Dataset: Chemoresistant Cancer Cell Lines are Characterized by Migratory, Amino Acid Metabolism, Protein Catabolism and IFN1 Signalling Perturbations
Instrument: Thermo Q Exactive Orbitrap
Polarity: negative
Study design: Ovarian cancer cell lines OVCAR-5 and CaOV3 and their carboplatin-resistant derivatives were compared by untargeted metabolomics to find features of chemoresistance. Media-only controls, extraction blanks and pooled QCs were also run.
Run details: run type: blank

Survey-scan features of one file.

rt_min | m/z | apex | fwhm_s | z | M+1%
11.08 | 114.8867 | 1.6e5 | 15 | - | -
11.08 | 290.0283 | 1.5e5 | 10 | - | -
11.08 | 225.1490 | 1.3e5 | 7 | - | -
11.10 | 228.9313 | 2.1e5 | 14 | - | -
11.10 | 178.8573 | 1.2e5 | 24 | - | -
11.10 | 91.0398 | 1.2e5 | 20 | - | -
11.11 | 205.7937 | 2.7e5 | 14 | - | -
11.11 | 203.7963 | 2.5e5 | 10 | - | -
11.11 | 226.7989 | 1.8e5 | 26 | - | -
11.11 | 90.9711 | 1.7e5 | 49 | - | -
11.11 | 561.5609 | 1.6e5 | 8 | - | -
11.11 | 338.7135 | 1.5e5 | 18 | - | -
11.11 | 207.7912 | 1.1e5 | 7 | - | -
11.11 | 173.0453 | 1.1e5 | 26 | - | -
11.14 | 212.8447 | 1.6e5 | 24 | - | -
11.14 | 126.9029 | 1.2e5 | 7 | - | -
11.14 | 213.7902 | 1.0e5 | 10 | - | -
11.16 | 216.8598 | 1.6e5 | 22 | - | -
11.17 | 205.8650 | 5.6e5 | 10 | - | -
11.17 | 203.8669 | 4.3e5 | 8 | - | -
11.17 | 130.9309 | 1.7e5 | 34 | - | -
11.17 | 141.9154 | 1.7e5 | 65 | - | -
11.17 | 587.2007 | 1.6e5 | 20 | - | -
11.20 | 214.7865 | 1.8e5 | 26 | - | -
11.20 | 186.8309 | 1.2e5 | 16 | - | -
11.22 | 210.8630 | 2.0e5 | 18 | - | -
11.22 | 212.8616 | 1.7e5 | 24 | - | -
11.23 | 187.0972 | 5.7e5 | 26 | - | -
11.23 | 154.9302 | 1.5e5 | 13 | - | -
11.23 | 115.0397 | 1.4e5 | 31 | - | -
11.23 | 159.0658 | 1.4e5 | 8 | - | -
11.25 | 171.0659 | 8.6e5 | 13 | - | -
11.25 | 205.7995 | 2.7e5 | 7 | - | -
11.25 | 203.8595 | 2.1e5 | 8 | - | -
11.26 | 563.5598 | 2.3e5 | 11 | - | -
11.26 | 292.0102 | 1.8e5 | 10 | - | -
11.26 | 241.2170 | 1.6e5 | 10 | - | -
11.26 | 327.6890 | 1.5e5 | 14 | - | -
11.26 | 235.1695 | 1.3e5 | 5 | - | -
11.28 | 301.7934 | 2.0e5 | 27 | - | -
11.29 | 127.0761 | 1.2e5 | 5 | - | -
11.31 | 114.9137 | 1.5e5 | 5 | - | -
11.32 | 167.0574 | 4.3e5 | 132 | - | -
11.35 | 206.0463 | 3.6e5 | 46 | - | -
11.37 | 141.9492 | 1.6e5 | 79 | - | -
11.37 | 290.0282 | 1.3e5 | 15 | - | -
11.39 | 177.0916 | 1.7e5 | 21 | - | -
11.40 | 561.5608 | 1.3e5 | 8 | - | -
11.40 | 115.0033 | 1.1e5 | 10 | - | -
11.42 | 338.7137 | 1.9e5 | 35 | - | -
11.43 | 171.1023 | 1.0e5 | 8 | - | -
11.45 | 176.9014 | 1.3e5 | 8 | - | -
11.45 | 176.0713 | 1.3e5 | 6 | - | -
11.46 | 205.7948 | 2.9e5 | 9 | - | -
11.46 | 90.9711 | 1.9e5 | 75 | - | -
11.46 | 327.6887 | 1.8e5 | 5 | - | -
11.46 | 114.8867 | 1.6e5 | 6 | - | -
11.46 | 585.2029 | 1.6e5 | 6 | - | -
11.46 | 124.9051 | 1.5e5 | 36 | - | -
11.46 | 308.0141 | 1.4e5 | 8 | - | -
11.46 | 235.1695 | 1.4e5 | 8 | - | -
11.46 | 116.8836 | 1.2e5 | 7 | - | -
11.48 | 269.7451 | 1.6e5 | 25 | - | -
11.48 | 538.4439 | 1.5e5 | 10 | - | -
11.49 | 119.9514 | 1.4e5 | 7 | - | -
11.49 | 223.8343 | 1.1e5 | 9 | - | -
11.51 | 205.8639 | 3.1e5 | 7 | - | -
11.51 | 220.7902 | 3.0e5 | 23 | - | -
11.51 | 203.7961 | 2.2e5 | 5 | - | -
11.51 | 310.7511 | 1.8e5 | 14 | - | -
11.51 | 117.0190 | 1.6e5 | 7 | - | -
11.51 | 207.7925 | 1.6e5 | 9 | - | -
11.51 | 203.8653 | 1.6e5 | 7 | - | -
11.51 | 114.9147 | 1.6e5 | 16 | - | -
11.52 | 257.7847 | 8.6e5 | 47 | - | -
11.52 | 114.9048 | 3.1e5 | 11 | - | -
11.52 | 410.5938 | 2.6e5 | 83 | - | -
11.52 | 212.8446 | 1.9e5 | 29 | - | -
11.52 | 189.8368 | 1.6e5 | 6 | - | -
11.52 | 307.7604 | 1.4e5 | 10 | - | -
11.52 | 125.8929 | 1.3e5 | 25 | - | -
11.52 | 140.0714 | 1.0e5 | 6 | - | -
11.54 | 288.1562 | 2.2e5 | 23 | - | -
11.54 | 213.7898 | 1.4e5 | 16 | - | -
11.55 | 388.6958 | 2.0e5 | 25 | - | -
11.55 | 188.8287 | 2.0e5 | 12 | - | -
11.55 | 314.1237 | 1.7e5 | 26 | - | -
11.55 | 359.6786 | 1.7e5 | 9 | - | -
11.55 | 230.7533 | 1.6e5 | 14 | - | -
11.55 | 237.1238 | 1.6e5 | 28 | - | -
11.57 | 123.8978 | 1.8e5 | 9 | - | -
11.58 | 158.8509 | 1.3e5 | 7 | - | -
11.60 | 243.8140 | 2.2e5 | 15 | - | -
11.60 | 284.2669 | 1.5e5 | 63 | - | -
11.60 | 87.0085 | 1.0e5 | 8 | - | -
11.61 | 261.7799 | 7.6e5 | 27 | - | -
11.61 | 143.9186 | 5.2e5 | 36 | - | -
11.61 | 538.4445 | 1.5e5 | 7 | - | -
11.61 | 143.1074 | 1.3e5 | 7 | - | -
11.63 | 163.8817 | 3.1e5 | 28 | - | -
11.63 | 263.7774 | 2.6e5 | 22 | - | -
11.63 | 186.9052 | 2.3e5 | 15 | - | -
11.63 | 563.5609 | 1.8e5 | 14 | - | -
11.64 | 157.0502 | 3.9e5 | 15 | - | -
11.64 | 313.7330 | 3.6e5 | 52 | - | -
11.64 | 414.6240 | 2.2e5 | 27 | - | -
11.64 | 95.9799 | 1.5e5 | 13 | - | -
11.64 | 225.1489 | 1.3e5 | 6 | - | -
11.66 | 101.0605 | 1.1e5 | 9 | - | -
11.66 | 453.3342 | 1.1e5 | 8 | - | -
11.67 | 105.9389 | 1.6e5 | 66 | - | -
11.69 | 382.7016 | 1.4e5 | 19 | - | -
11.69 | 91.0398 | 1.3e5 | 5 | - | -
11.70 | 250.0360 | 4.2e5 | 90 | - | -
11.70 | 137.9535 | 3.4e5 | 160 | - | -
11.70 | 357.6812 | 1.8e5 | 12 | - | -
11.72 | 205.7992 | 3.5e5 | 17 | - | -
11.72 | 139.9504 | 2.7e5 | 157 | - | -
11.72 | 251.7797 | 2.4e5 | 55 | - | -
11.72 | 294.7092 | 1.7e5 | 8 | - | -
11.72 | 171.1387 | 1.5e5 | 17 | - | -
11.72 | 116.8848 | 1.3e5 | 7 | - | -
11.73 | 203.8018 | 2.6e5 | 17 | - | -
11.73 | 114.8875 | 1.4e5 | 11 | - | -
11.75 | 123.8973 | 2.1e5 | 16 | - | -
11.75 | 177.0917 | 2.0e5 | 14 | - | -
11.75 | 119.9513 | 1.9e5 | 11 | - | -
11.75 | 332.6384 | 1.9e5 | 22 | - | -
11.75 | 117.0189 | 1.8e5 | 20 | - | -
11.75 | 88.0402 | 1.5e5 | 25 | - | -
11.76 | 205.8688 | 3.1e5 | 7 | - | -
11.76 | 103.9986 | 2.7e5 | 29 | - | -
11.76 | 587.2003 | 1.5e5 | 6 | - | -
11.76 | 116.9150 | 1.4e5 | 5 | - | -
11.76 | 114.9174 | 1.3e5 | 5 | - | -
11.78 | 237.1241 | 1.8e5 | 7 | - | -
11.79 | 203.8594 | 1.7e5 | 10 | - | -
11.79 | 118.9015 | 1.3e5 | 18 | - | -
11.81 | 214.7865 | 1.8e5 | 24 | - | -
11.81 | 215.8352 | 1.7e5 | 12 | - | -
11.81 | 159.0657 | 1.4e5 | 9 | - | -
11.83 | 226.7990 | 2.0e5 | 13 | - | -
11.83 | 307.7608 | 1.6e5 | 10 | - | -
11.83 | 269.7450 | 1.6e5 | 25 | - | -
11.83 | 91.0398 | 1.3e5 | 9 | - | -
11.84 | 192.8786 | 3.8e5 | 72 | - | -
11.84 | 168.0497 | 3.5e5 | 71 | - | -
11.84 | 232.7874 | 2.6e5 | 43 | - | -
11.84 | 563.5590 | 1.6e5 | 5 | - | -
11.84 | 158.8509 | 1.5e5 | 9 | - | -
11.84 | 141.9155 | 1.4e5 | 51 | - | -
11.86 | 247.7832 | 1.5e5 | 8 | - | -
11.86 | 138.9259 | 1.1e5 | 14 | - | -
11.87 | 198.9196 | 1.3e5 | 6 | - | -
11.89 | 235.1699 | 1.1e5 | 7 | - | -
11.90 | 222.9144 | 1.1e5 | 5 | - | -
11.92 | 173.0816 | 1.1e5 | 5 | - | -
11.95 | 115.0033 | 1.3e5 | 14 | - | -
11.98 | 203.8666 | 2.4e5 | 11 | - | -
11.98 | 118.8922 | 1.2e5 | 5 | - | -
11.98 | 87.0085 | 1.2e5 | 18 | - | -
12.01 | 311.7354 | 1.5e5 | 9 | - | -
12.02 | 332.6384 | 1.6e5 | 8 | - | -
12.04 | 414.5896 | 2.3e5 | 126 | - | -
12.04 | 119.9430 | 2.0e5 | 40 | - | -
12.04 | 214.7865 | 1.9e5 | 37 | - | -
12.04 | 125.8931 | 1.5e5 | 12 | - | -
12.04 | 188.8287 | 1.4e5 | 28 | - | -
12.04 | 92.0672 | 1.3e5 | 54 | - | -
12.04 | 121.9400 | 1.1e5 | 7 | - | -
12.04 | 90.0275 | 1.1e5 | 8 | - | -
12.05 | 318.6887 | 3.0e5 | 71 | - | -
12.05 | 205.8054 | 2.6e5 | 10 | - | -
12.05 | 332.6801 | 1.8e5 | 39 | - | -
12.05 | 114.9137 | 1.6e5 | 6 | - | -
12.07 | 132.8636 | 2.8e5 | 11 | - | -
12.07 | 225.1490 | 1.5e5 | 22 | - | -
12.07 | 115.0397 | 1.4e5 | 13 | - | -
12.07 | 101.0605 | 1.2e5 | 25 | - | -
12.08 | 290.0284 | 1.6e5 | 19 | - | -
12.08 | 382.7005 | 1.6e5 | 4 | - | -
12.08 | 186.8306 | 1.3e5 | 8 | - | -
12.10 | 226.7990 | 1.5e5 | 10 | - | -
12.11 | 198.9198 | 1.3e5 | 15 | - | -
12.14 | 632.3478 | 2.9e5 | 15 | - | -
12.14 | 426.5618 | 2.8e5 | 75 | - | -
12.14 | 310.7511 | 1.7e5 | 18 | - | -
12.14 | 272.0177 | 1.2e5 | 11 | - | -
12.16 | 123.8980 | 1.8e5 | 67 | - | -
12.17 | 194.8763 | 2.4e5 | 68 | - | -
12.19 | 114.8881 | 1.2e5 | 22 | - | -
12.20 | 338.6518 | 4.1e5 | 95 | - | -
12.20 | 205.7995 | 2.3e5 | 13 | - | -
12.22 | 204.8977 | 2.6e5 | 46 | - | -
12.22 | 143.1073 | 1.6e5 | 9 | - | -
12.22 | 235.1696 | 1.3e5 | 16 | - | -
12.22 | 114.9164 | 1.2e5 | 4 | - | -
12.23 | 203.8674 | 3.0e5 | 10 | - | -
12.23 | 224.8975 | 1.4e5 | 32 | - | -
12.23 | 268.8708 | 1.4e5 | 16 | - | -
